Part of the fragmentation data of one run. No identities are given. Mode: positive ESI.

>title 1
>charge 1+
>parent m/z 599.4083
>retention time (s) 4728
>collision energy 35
180.9888 3.8
197.1070 3.7
203.1793 16.1
207.1153 9.3
209.1621 7.2
211.2222 5.6
221.1807 100.0
233.2368 3.4
235.1124 4.5
247.2489 8.9
261.1387 4.7
271.2705 3.8
281.3484 7.2
299.3489 16.1
301.1737 3.9
309.1903 3.4
319.3235 3.3
325.2261 3.5
347.4013 4.0
365.2909 14.0
373.3177 6.7
387.2496 3.3
389.4612 6.0
391.3451 33.7
401.3033 3.6
419.4018 13.4
425.4288 6.7
427.3866 19.1
441.3339 6.9
493.4140 3.6
507.3797 67.2
525.4659 5.6
543.4423 5.5
545.3925 3.7
563.4427 9.8
581.4485 54.5
END

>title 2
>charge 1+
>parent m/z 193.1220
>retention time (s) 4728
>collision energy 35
80.9825 1.1
90.9332 2.7
93.0085 1.3
104.9729 9.7
107.0048 1.5
110.9104 1.4
121.0831 1.7
122.9626 5.4
137.0504 16.8
147.0814 100.0
149.1006 3.8
165.0716 5.2
175.0098 42.0
END

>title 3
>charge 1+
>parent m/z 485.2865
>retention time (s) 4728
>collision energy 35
181.1728 9.5
249.1552 9.6
251.2988 6.6
266.9754 10.8
293.0424 26.2
295.2587 8.2
301.3353 7.6
311.0609 16.6
322.8301 6.7
337.1779 8.8
343.9648 12.9
347.2758 10.2
353.1733 15.1
359.1680 15.0
366.2743 11.8
374.3704 8.8
385.1025 11.2
387.3496 7.7
388.8383 25.3
390.0351 9.1
411.3999 8.5
415.4934 33.1
422.1040 6.5
423.3984 19.1
425.3230 12.7
427.4462 21.7
439.2162 26.4
440.0096 7.1
441.0331 20.3
449.5023 22.8
454.4049 6.7
456.8911 12.4
464.1058 9.6
466.5666 64.0
467.2506 100.0
476.0777 12.3
END

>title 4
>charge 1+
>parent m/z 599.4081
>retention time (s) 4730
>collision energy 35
181.0718 4.1
185.0334 5.5
197.1807 3.9
203.1386 14.9
207.1573 5.2
209.0029 6.0
211.1823 5.6
221.1927 100.0
225.1761 3.6
235.1762 4.6
239.2925 5.6
247.1640 7.2
261.1769 4.4
263.2905 3.3
271.2134 3.9
273.1091 6.7
281.3008 4.7
287.3537 5.2
299.2297 14.9
301.1992 4.1
311.1298 3.9
323.1718 3.9
365.3784 12.7
373.2721 6.3
377.3641 5.6
389.3523 3.5
391.3505 31.9
419.4075 13.6
427.3195 18.3
453.3649 7.4
507.3766 69.0
525.5293 7.8
543.4323 5.0
563.5427 10.7
580.5936 4.6
581.5232 46.7
END

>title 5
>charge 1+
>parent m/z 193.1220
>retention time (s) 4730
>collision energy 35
71.0485 1.1
81.0482 1.7
91.0232 3.1
92.9485 2.3
105.0408 9.5
106.9896 1.6
111.0642 1.4
119.0758 1.1
121.1102 1.8
122.9977 4.9
136.9783 18.5
146.9987 100.0
149.0566 3.9
165.0173 5.4
175.0945 42.1
END

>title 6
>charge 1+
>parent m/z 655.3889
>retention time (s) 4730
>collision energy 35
289.2762 8.5
293.3111 9.0
312.0983 10.0
313.0429 12.3
327.0936 10.1
343.3893 17.3
347.3440 9.2
348.3606 9.1
377.0291 8.1
381.4098 11.8
400.3880 8.3
414.1356 8.2
415.2466 8.5
417.2541 7.8
489.2386 13.0
506.9853 9.4
523.7510 9.9
544.9398 7.8
549.6168 8.9
559.3773 11.9
560.6066 10.7
576.5877 9.7
577.5557 9.2
579.3352 10.1
595.4655 17.2
597.3611 14.9
602.4781 13.2
605.8384 10.5
609.2197 32.3
611.6835 31.5
619.3280 13.8
622.7851 15.5
636.8148 100.0
637.6138 72.0
638.4144 11.1
640.1168 7.8
END

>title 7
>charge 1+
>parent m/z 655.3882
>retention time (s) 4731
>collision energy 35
263.1864 7.1
279.2264 6.0
301.2225 7.9
311.2969 10.5
321.1743 6.3
333.1716 10.1
334.8721 8.1
391.3259 10.1
392.2166 9.9
402.9979 9.0
406.4225 7.4
411.4926 7.9
443.8308 9.8
467.8488 6.0
468.4689 6.5
489.8542 6.0
501.1214 8.5
510.0115 16.1
539.3987 17.9
555.0045 6.2
567.5353 7.1
581.4397 14.0
589.2040 8.0
594.4085 7.2
595.3797 16.4
597.5555 11.6
598.2318 8.2
600.5995 11.4
609.2964 16.0
611.5212 18.4
613.3134 16.5
623.2758 10.3
630.3713 12.5
636.0308 10.8
636.6870 79.2
637.5524 100.0
END

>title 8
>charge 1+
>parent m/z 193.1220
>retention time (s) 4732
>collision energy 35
81.0945 1.4
90.9555 2.8
92.9679 1.9
105.0340 9.0
106.9948 1.0
118.9920 1.0
121.0685 2.7
122.9786 5.1
137.0141 17.1
147.1062 100.0
149.1898 4.4
165.0743 6.2
175.0305 42.2
END

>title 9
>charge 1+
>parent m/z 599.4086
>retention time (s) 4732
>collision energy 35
181.1638 4.0
183.0374 4.5
197.1061 4.2
203.1982 10.1
207.2190 6.1
209.1849 4.8
211.1213 7.5
221.1881 100.0
233.1156 4.1
235.1761 4.1
247.2517 9.1
261.2699 4.6
273.1554 4.7
281.2105 5.1
287.2963 7.9
299.2971 11.2
301.2075 5.3
305.2204 4.2
311.2943 3.9
359.4237 5.0
363.3649 4.1
365.3244 10.6
373.4380 7.0
377.4158 4.5
387.4695 5.3
391.3528 37.1
401.3988 5.3
419.2390 16.3
427.4921 24.0
441.4793 8.1
443.4310 4.2
507.4171 82.3
525.3488 4.5
543.5260 4.1
563.4799 12.4
581.5165 61.6
END

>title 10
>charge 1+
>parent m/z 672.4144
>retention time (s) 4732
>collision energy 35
271.0661 28.0
283.2343 14.0
293.1297 27.1
323.2908 15.8
325.2639 20.2
330.0755 15.8
332.3943 13.5
352.3365 19.1
435.1126 16.1
450.4917 23.7
472.6644 17.7
475.3307 15.0
487.7258 26.4
493.3770 21.5
505.4023 33.3
509.5497 16.1
512.3464 14.8
516.2776 35.1
526.5089 23.3
574.4814 27.6
585.8336 24.1
595.9395 15.7
610.6436 18.6
612.1744 35.6
613.2560 25.9
619.4427 18.9
625.3361 22.0
626.1732 26.9
629.2515 60.1
636.5714 14.7
644.3422 13.4
645.0527 30.2
653.4308 36.1
654.4291 100.0
655.6926 44.9
662.8315 34.2
END

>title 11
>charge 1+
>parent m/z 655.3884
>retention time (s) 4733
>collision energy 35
230.2629 8.9
331.2308 9.4
335.2776 5.5
347.1171 5.2
365.2280 5.4
377.0192 5.1
384.3748 8.3
400.8583 7.3
402.4506 8.1
416.0457 5.3
437.3416 8.3
444.5355 9.6
460.9986 7.6
462.5093 6.4
463.3366 6.6
475.1275 5.5
485.2914 9.0
515.8226 9.8
521.4305 10.9
556.2267 5.8
557.2912 8.9
567.5252 13.8
580.9604 6.2
596.0735 7.0
597.5238 7.2
601.1752 5.6
605.3849 6.1
609.1814 12.1
610.5712 9.9
611.5076 16.2
612.5036 6.5
619.8501 20.8
623.3939 10.9
636.5192 56.5
637.3942 100.0
645.9612 10.6
END

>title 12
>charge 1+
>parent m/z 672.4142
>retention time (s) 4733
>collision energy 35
299.3045 17.7
300.1500 18.9
360.4413 18.7
390.6658 27.8
416.2609 31.2
420.1873 24.2
455.4869 15.2
479.0806 24.4
485.1508 19.1
486.3416 49.9
499.5763 34.2
504.4051 27.9
505.2086 45.2
506.5429 16.6
524.9348 39.1
526.2098 18.5
528.3776 34.1
549.0308 33.3
556.5281 19.0
558.4188 29.2
585.3130 30.8
596.7785 25.5
597.9923 15.7
598.8318 27.5
606.2574 38.6
607.2740 52.1
634.3411 20.9
637.3555 35.3
640.2922 28.8
641.5497 15.4
649.8088 22.1
651.2036 26.8
653.5540 16.5
654.6819 100.0
655.4189 77.2
656.0308 28.8
END

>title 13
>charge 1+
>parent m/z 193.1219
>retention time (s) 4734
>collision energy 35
71.0807 1.2
81.0444 1.4
90.9487 2.5
93.0354 2.3
105.0302 10.3
107.0438 1.6
110.9586 1.1
119.0894 1.1
121.0997 1.7
123.0230 4.6
137.0095 17.4
147.0191 100.0
149.0886 4.7
157.0049 1.2
165.0563 5.5
175.0425 43.2
END

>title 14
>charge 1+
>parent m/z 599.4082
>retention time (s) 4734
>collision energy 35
181.1297 6.8
183.2068 5.5
191.2113 5.0
203.0573 13.7
207.1251 5.6
209.2019 5.1
211.0838 4.6
221.1724 100.0
223.1414 3.8
247.2321 5.8
267.1343 3.6
281.2534 9.1
287.0710 7.9
299.2040 14.3
301.3394 3.5
331.2198 3.5
351.3602 4.0
361.2422 3.9
365.3723 8.3
373.3635 8.9
389.3249 3.4
391.3479 45.3
407.4153 4.3
413.4250 4.4
419.3346 10.7
427.4169 22.8
441.1937 7.1
453.4689 5.8
489.5895 3.5
493.4191 4.1
507.4955 80.6
525.6144 6.7
543.5604 6.2
545.3406 4.2
563.5313 8.8
581.4575 62.0
END

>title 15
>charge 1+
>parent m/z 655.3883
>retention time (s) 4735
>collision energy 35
217.2687 7.8
219.1165 7.8
263.2532 12.0
324.3102 17.2
335.1826 7.1
341.2676 18.3
347.3783 11.2
351.3659 11.9
353.1353 6.9
379.4404 9.1
401.2743 6.9
410.2792 12.2
411.3001 10.6
436.0998 7.5
467.4704 8.0
490.4276 17.8
491.7952 7.6
506.2245 8.3
511.1238 8.6
513.2875 20.1
523.3616 18.7
537.7653 8.8
563.4899 16.7
573.0630 9.8
579.6142 7.8
583.4622 21.2
595.4540 8.5
605.3198 13.0
611.6514 8.1
619.1098 13.5
623.2001 32.7
627.6645 23.7
636.5256 100.0
637.5261 99.9
645.6299 9.0
646.3890 13.7
END

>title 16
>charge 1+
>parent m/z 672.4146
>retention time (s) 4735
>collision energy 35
254.2284 12.4
293.1342 20.0
329.6771 10.1
335.3724 6.3
366.1786 8.8
389.2352 7.8
406.4371 7.5
417.1284 11.7
419.2596 6.4
427.0204 11.0
428.4872 14.9
453.2863 9.7
470.1511 10.8
475.1536 7.8
477.7571 6.4
510.4368 17.2
526.5674 7.5
529.1878 12.0
533.3068 14.0
555.5206 8.8
567.3171 14.8
577.3696 10.7
585.2796 9.0
587.4307 6.7
612.3201 21.5
614.6814 6.4
616.7073 6.6
623.7459 7.9
630.1931 10.9
636.1185 5.8
640.1283 13.1
643.6781 27.8
653.7179 19.4
654.5005 100.0
655.3766 35.2
664.2505 30.2
END

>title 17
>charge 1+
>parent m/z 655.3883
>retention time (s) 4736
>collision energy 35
271.1415 15.9
327.6689 8.6
339.2685 7.9
361.3622 11.9
407.3638 13.7
424.3050 9.8
428.3978 9.7
475.3553 9.0
491.5587 11.9
494.1429 11.3
497.2366 13.1
525.1629 7.5
526.2536 13.6
545.8181 7.7
563.2026 9.8
563.8267 7.9
566.0763 9.8
567.4764 10.6
568.8988 8.3
573.3962 8.2
577.8757 7.6
590.3038 12.4
592.7030 12.5
596.2752 14.7
597.0843 8.3
610.6083 14.4
612.1359 12.1
620.2425 26.2
621.4222 12.1
624.5993 11.6
628.4661 12.4
637.5047 100.0
638.5945 55.9
639.4707 10.8
646.4741 11.3
647.2446 14.6
END

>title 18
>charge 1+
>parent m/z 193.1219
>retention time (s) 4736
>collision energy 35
81.0592 1.9
90.9461 3.2
92.9490 1.8
105.0514 8.7
106.9970 1.6
110.9992 1.4
119.0019 1.0
121.0616 2.2
123.0322 5.4
136.9739 16.0
147.0300 100.0
149.0401 4.0
165.0354 5.6
175.0334 41.5
END

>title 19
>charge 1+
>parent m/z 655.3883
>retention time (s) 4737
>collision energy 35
264.8896 5.8
272.0363 9.0
273.0704 9.8
313.2916 6.1
349.1896 11.8
351.1204 11.6
352.2617 7.3
367.8395 8.4
407.0321 8.4
409.2510 11.8
426.3165 7.6
453.0999 9.7
465.1105 9.1
468.9053 6.7
491.4563 7.6
493.4451 5.7
499.4799 8.0
504.6730 5.6
521.3090 15.3
566.2286 7.1
575.0942 16.7
580.6137 13.5
581.4442 10.7
583.3700 5.7
604.5623 14.8
607.5634 9.9
609.3641 7.6
611.5101 41.5
618.7703 7.2
619.3904 8.6
622.3874 6.2
623.4744 7.2
636.6080 77.1
637.3677 100.0
638.5334 11.0
645.1387 12.0
END

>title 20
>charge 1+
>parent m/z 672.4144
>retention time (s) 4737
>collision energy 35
239.0108 27.1
283.7360 14.7
293.2000 17.0
345.2528 12.8
351.9979 21.4
388.0067 32.5
399.3647 25.5
407.2077 13.5
425.2536 15.4
429.3907 42.5
456.1019 25.4
459.5295 24.1
470.9102 31.1
482.1263 23.1
495.5800 16.0
508.8655 12.8
514.4460 18.7
515.9644 62.8
531.3259 14.3
568.3871 38.7
584.8054 19.4
597.9124 12.3
600.4597 16.3
609.4936 27.0
611.2659 12.8
614.6372 37.8
621.9079 63.7
622.9217 20.3
628.5682 32.5
629.1857 39.6
634.0486 21.0
636.3787 40.6
653.7706 100.0
654.4825 98.2
655.2263 24.6
663.7658 78.2
END

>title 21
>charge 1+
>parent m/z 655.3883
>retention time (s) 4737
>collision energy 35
304.2366 17.6
363.3197 13.1
377.2469 15.7
389.0684 26.0
403.3770 12.2
407.6929 17.2
419.0405 17.4
437.3652 14.3
441.2740 15.3
466.3461 16.0
467.3939 12.9
468.1040 21.2
506.5645 11.5
523.2177 28.9
532.5943 32.5
544.7314 16.0
550.3698 16.8
553.2896 20.6
567.1440 23.7
574.7872 17.5
575.8697 13.3
581.5118 14.6
597.3293 19.3
602.4812 11.6
610.5430 11.7
611.5323 43.0
612.1436 20.8
612.7574 22.0
614.3087 15.9
615.0320 16.5
619.0125 20.5
623.8553 24.2
625.5683 17.4
629.4398 20.9
637.4349 100.0
638.4843 72.9
END

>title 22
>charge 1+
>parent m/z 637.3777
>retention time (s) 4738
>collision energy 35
183.0465 1.5
201.0414 1.7
238.9794 2.0
257.2588 1.1
313.3694 100.0
331.0936 1.8
341.3280 2.4
355.3510 2.3
383.2536 1.4
385.3437 2.4
397.2486 1.4
409.3032 4.0
421.4101 2.2
439.2339 13.0
457.2983 60.4
475.3620 10.3
579.6086 1.0
601.0910 1.2
619.3847 4.0
END

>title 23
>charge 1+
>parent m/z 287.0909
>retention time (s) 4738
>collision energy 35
200.9757 4.3
202.0183 5.9
203.0043 100.0
215.0995 1.8
END

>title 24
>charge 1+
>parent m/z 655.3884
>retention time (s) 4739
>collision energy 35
253.1671 8.0
271.9255 6.6
274.1956 5.8
312.1212 4.9
330.8511 5.5
337.0676 8.3
351.1458 6.5
402.3080 4.8
436.9799 8.4
466.4619 5.8
471.5648 11.8
475.5338 10.8
497.4310 8.6
500.4412 7.2
513.7650 5.3
523.3039 5.6
537.3428 7.3
557.6443 8.4
563.3455 7.1
566.8524 8.1
574.8303 9.6
577.2130 9.2
578.0770 8.2
582.4706 6.2
583.6292 6.6
595.1985 7.3
609.4485 11.4
611.4133 24.6
618.7042 8.2
619.3763 8.4
623.5910 5.2
626.5005 4.9
635.5522 7.2
636.5311 44.9
637.4028 100.0
638.4754 4.8
END

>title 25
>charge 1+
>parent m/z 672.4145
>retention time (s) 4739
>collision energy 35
200.0780 44.0
270.0837 15.0
271.1683 11.8
286.1149 9.1
295.3656 20.1
330.1751 13.3
344.4219 4.6
345.9059 16.6
386.9463 9.5
388.3211 17.7
395.7108 13.5
405.2412 10.2
417.3027 2.9
419.0685 6.3
473.8116 14.6
477.3731 5.4
482.2687 33.2
497.5292 18.4
505.4699 15.6
510.4211 39.1
521.2334 15.5
532.1213 13.3
538.3400 14.8
591.3499 7.5
600.2458 27.2
616.7972 7.1
626.4791 50.4
628.1281 8.2
629.5525 20.0
637.5873 6.2
642.4088 12.6
644.5640 22.4
653.9645 100.0
654.6658 94.6
655.4485 4.1
END

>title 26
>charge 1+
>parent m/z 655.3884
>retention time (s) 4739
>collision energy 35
261.1648 6.8
292.2456 5.3
297.1639 6.7
306.9333 9.8
341.3412 6.6
349.3171 4.8
351.3203 15.4
353.1122 8.5
370.0562 5.7
376.7197 11.6
379.1438 5.0
406.3170 5.3
420.7019 8.1
427.5074 5.8
458.0657 11.4
489.2556 10.9
492.5142 6.5
515.5139 8.9
522.3326 6.0
526.9418 10.9
544.6282 7.3
560.6487 12.2
567.7311 4.8
575.7994 15.9
580.2953 6.5
582.2991 11.8
595.6542 7.9
597.3157 15.8
602.3545 7.3
603.2552 5.9
605.5906 4.9
610.5069 9.8
611.6452 16.1
624.2529 18.6
637.5952 100.0
638.4548 62.5
END

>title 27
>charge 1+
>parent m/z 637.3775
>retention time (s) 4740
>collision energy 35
182.9878 1.7
201.0482 1.3
239.1131 1.9
313.2613 100.0
313.8681 1.0
331.1107 1.9
341.3080 2.4
355.3806 1.9
383.2244 2.3
385.2531 2.8
397.2249 2.2
409.3275 2.5
421.3578 2.6
439.3272 14.5
457.3250 61.1
475.3187 14.2
618.4833 1.4
619.3880 3.7
END

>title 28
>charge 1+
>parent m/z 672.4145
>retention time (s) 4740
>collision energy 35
285.1222 32.1
292.8950 23.8
312.8933 23.4
339.1844 18.8
385.2370 23.2
394.2204 12.2
418.3545 13.5
443.0268 25.5
453.2285 14.7
467.5513 30.4
469.2972 28.3
477.4310 12.5
478.6719 39.4
489.2645 12.2
495.4770 40.1
504.1632 15.2
511.2705 17.3
517.3791 17.2
520.2273 16.3
522.3712 24.7
523.5352 16.1
575.6395 15.5
577.3914 13.1
582.8378 12.3
586.4886 26.7
587.4438 20.1
595.6085 18.0
606.3668 31.2
613.2194 61.8
614.1865 13.4
623.8738 15.3
629.3119 44.4
641.7023 24.5
645.7081 15.3
654.3991 27.4
655.3328 100.0
END

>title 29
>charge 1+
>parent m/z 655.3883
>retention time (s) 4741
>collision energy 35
275.2650 12.7
281.3063 10.1
285.2906 14.3
325.3672 8.1
331.1088 14.4
333.9825 7.6
347.2936 7.9
351.1221 10.7
363.1257 20.1
369.2620 7.6
413.0611 16.3
433.2737 7.5
457.5541 8.1
467.5231 7.7
484.2999 20.0
513.3210 19.0
538.7267 17.6
548.4649 9.2
561.5825 7.5
569.8089 13.6
571.8571 30.7
581.5254 12.1
591.9382 12.3
594.8021 18.7
595.4866 12.3
611.1154 14.6
611.7297 20.4
612.4437 7.5
619.3914 16.0
623.4831 25.5
625.6634 14.0
628.7122 9.4
631.0435 10.1
632.2554 8.0
636.5667 82.3
637.5356 100.0
END

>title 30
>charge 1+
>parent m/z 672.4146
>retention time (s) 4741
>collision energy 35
197.1873 13.7
220.0096 9.5
242.8657 18.9
252.1534 9.5
255.2704 43.2
271.1053 14.0
293.0862 43.6
294.7694 15.5
313.1072 10.5
370.4017 16.8
405.9432 21.8
425.4699 8.9
440.3878 8.6
468.5049 13.7
482.3345 62.8
496.9454 8.0
523.6924 14.4
532.0497 26.3
538.8148 10.4
560.3484 13.7
594.5957 9.1
610.3545 15.8
613.4001 33.2
619.7847 20.8
625.6418 9.1
628.5240 14.0
631.4279 13.7
637.3100 32.8
643.6243 27.7
644.7139 12.0
650.8430 19.1
651.4542 11.7
654.1679 100.0
655.1630 82.9
656.0059 23.8
664.2066 29.1
END

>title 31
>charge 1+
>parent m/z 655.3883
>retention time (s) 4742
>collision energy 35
253.1602 9.1
281.1807 10.1
323.1678 14.6
324.2301 11.3
351.4182 13.7
360.3158 14.3
370.9439 15.0
389.3490 11.0
407.4339 31.3
413.9675 13.9
418.2290 25.4
491.3883 11.2
495.5284 13.4
503.3159 11.8
504.5120 9.4
512.9066 12.9
525.4363 8.8
557.6104 16.2
558.6718 11.4
567.4600 17.8
580.1216 14.6
588.0301 14.5
596.5045 14.7
605.3696 11.7
607.0225 14.5
609.5510 24.6
611.4063 10.7
612.2261 8.3
614.4053 9.2
620.1077 12.8
624.5311 10.0
628.3917 17.2
633.2153 14.3
637.5073 100.0
638.5337 60.9
639.4201 42.9
END

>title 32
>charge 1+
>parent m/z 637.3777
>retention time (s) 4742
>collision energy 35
183.0629 1.2
200.9671 1.8
239.1008 1.6
313.2988 100.0
331.1739 1.3
341.3362 2.3
355.2438 2.3
367.4005 1.3
383.2993 1.6
385.2639 4.0
397.2725 1.9
409.2987 2.5
421.3936 1.8
439.2539 12.0
457.3914 68.2
475.3203 11.2
619.1722 4.3
END

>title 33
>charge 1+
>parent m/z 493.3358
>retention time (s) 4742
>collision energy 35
150.0219 10.4
184.1031 7.0
308.0980 8.6
321.1255 8.5
335.1573 21.6
341.2596 18.8
347.2657 43.1
348.1454 19.3
355.2396 9.4
356.4015 8.8
360.1212 6.4
370.3625 6.9
379.4430 12.1
383.2653 13.4
395.4141 10.8
396.9483 6.8
403.8951 10.6
405.4798 8.3
412.4416 20.1
422.4622 14.0
429.4363 14.6
431.5172 11.5
432.2118 9.5
435.4042 25.8
437.4507 8.1
447.4385 12.1
449.4175 8.0
457.4083 26.0
460.5047 14.9
462.4871 23.0
465.2866 9.3
469.7297 17.2
470.4295 8.2
474.3874 52.6
475.4301 100.0
484.0760 23.6
END

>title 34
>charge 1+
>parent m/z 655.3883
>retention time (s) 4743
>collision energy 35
243.1752 10.3
272.9315 12.5
274.0943 7.4
313.2776 17.0
327.3580 6.7
340.8636 12.5
377.4225 11.7
400.2037 12.2
456.0627 7.8
473.3023 6.7
475.2650 7.5
482.1346 7.5
514.1920 7.6
536.5120 8.2
544.8004 9.2
551.2907 9.2
553.2728 6.6
557.4980 12.8
563.6335 13.1
567.2568 18.3
572.6936 13.2
574.6018 22.3
579.1754 17.8
583.6909 7.7
594.7868 19.2
595.4366 7.5
597.2178 8.0
605.3607 10.6
606.3763 14.1
609.1830 32.0
611.5257 11.5
619.8224 6.9
627.4029 13.1
632.5800 15.6
636.3514 55.6
637.4704 100.0
END

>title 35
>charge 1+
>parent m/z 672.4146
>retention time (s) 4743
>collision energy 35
254.9224 7.9
279.1912 7.0
282.9639 24.5
289.1924 12.8
307.3483 8.3
347.1375 9.5
347.9161 15.0
384.9498 14.2
412.2797 7.0
437.4232 27.9
441.3074 8.6
479.3589 12.6
481.4722 15.4
487.7500 17.5
488.5247 27.8
500.7468 27.1
508.0825 17.7
517.6885 28.7
520.1315 32.0
539.9455 25.2
552.7244 23.7
567.6415 11.0
574.7850 10.5
582.5635 14.7
584.5601 23.9
605.2103 22.8
607.0490 27.6
612.6326 15.0
624.9797 15.7
625.7570 31.5
626.8182 31.3
635.2083 23.2
641.3731 19.8
643.7425 7.4
654.4814 100.0
655.3653 7.5
END

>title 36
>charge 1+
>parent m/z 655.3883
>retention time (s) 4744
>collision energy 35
239.2283 24.9
256.1187 10.9
259.1384 12.3
331.2819 10.4
335.2473 33.4
344.1777 6.5
368.3178 20.3
403.1899 8.6
406.7240 36.9
411.4612 11.6
430.2116 13.5
443.2399 13.3
470.3607 8.2
490.4763 6.8
505.3777 7.2
507.2855 6.3
515.1433 21.0
522.3956 23.9
527.5402 13.3
548.4712 8.2
550.8157 29.7
552.5091 10.7
567.5460 14.5
580.3717 15.6
583.2744 8.8
584.2986 6.4
596.3627 14.5
597.6734 19.8
603.4409 9.6
619.5873 20.3
620.5056 19.1
625.1373 9.5
629.2779 9.4
637.3403 100.0
638.2762 66.0
639.5254 13.5
END

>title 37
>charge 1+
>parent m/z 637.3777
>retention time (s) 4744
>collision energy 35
183.1782 1.6
201.0685 1.9
239.0823 1.4
313.3190 100.0
331.1219 2.3
341.3206 1.7
355.3721 1.8
383.3021 1.8
385.3519 3.4
397.1302 2.2
409.2800 3.6
421.4550 2.8
438.7459 2.0
439.3795 10.6
457.3251 60.3
474.5580 1.5
475.3554 10.3
618.7932 1.6
619.5458 2.1
END

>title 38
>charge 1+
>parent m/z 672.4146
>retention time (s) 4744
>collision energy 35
279.1936 13.7
284.0755 15.4
285.0588 20.6
378.1377 44.0
401.1641 15.4
453.5234 25.9
454.8087 42.4
473.0129 31.1
475.4233 18.1
483.4631 11.3
488.1821 36.5
499.1093 13.3
506.4754 14.0
515.4894 18.4
525.5974 19.8
534.0255 17.5
540.4874 21.4
549.3715 33.7
553.3353 29.2
556.4322 11.7
561.2475 23.5
563.1169 57.4
569.2385 23.7
575.4142 25.8
583.0938 14.8
585.3365 20.6
586.2438 15.1
587.2230 21.2
607.0435 21.2
615.5792 27.9
621.2841 20.6
627.6286 37.7
639.5016 16.6
641.1231 100.0
654.7628 41.3
655.4607 33.2
END

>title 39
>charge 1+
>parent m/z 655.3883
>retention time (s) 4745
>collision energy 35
209.1378 11.8
211.1033 11.1
331.3562 12.4
369.3340 7.1
390.1296 12.5
401.2784 12.0
406.4475 7.1
407.1620 8.0
417.0925 7.1
430.4554 6.1
431.0990 6.3
436.3829 8.8
446.0511 15.7
475.1859 21.0
507.5667 5.3
511.6816 5.7
515.3326 6.5
523.1959 5.3
530.3758 6.4
565.4512 6.7
572.5396 5.2
581.4431 8.9
583.2969 5.8
592.3928 8.9
595.9907 6.3
596.6351 7.6
601.3088 6.9
608.4379 8.7
618.6273 9.3
619.3972 12.5
623.1608 20.6
624.2995 7.3
626.2343 6.9
636.5668 99.5
637.5078 100.0
638.5344 5.4
END

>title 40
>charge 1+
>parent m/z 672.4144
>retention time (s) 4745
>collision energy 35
197.1263 21.4
280.3352 23.5
293.2632 56.2
314.9687 23.9
389.4619 46.9
397.3193 37.0
407.3127 22.3
408.1519 23.3
433.4722 46.8
459.4075 28.4
471.3098 29.9
472.2213 23.2
474.2900 18.5
480.2187 31.4
487.3108 37.0
519.1915 33.9
567.4522 19.9
574.7132 61.9
590.8055 21.6
600.1121 26.4
610.2475 19.4
612.4987 33.7
613.3784 88.3
622.7817 84.9
623.4117 54.5
625.6793 52.9
626.7319 44.3
628.1920 30.5
629.1685 23.5
635.5768 23.7
636.3802 30.8
644.3269 22.5
653.8659 85.8
654.7019 100.0
655.4583 37.9
662.7802 33.7
END

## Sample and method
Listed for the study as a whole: Petroselinum crispum, blank sample
Mass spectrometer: LTQ-FT (Thermo Fisher Scientific)
Run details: organism: Petroselinum crispum; tissue: shoot; cultivar: Paramount
Project: LC-MS analysis of parsley
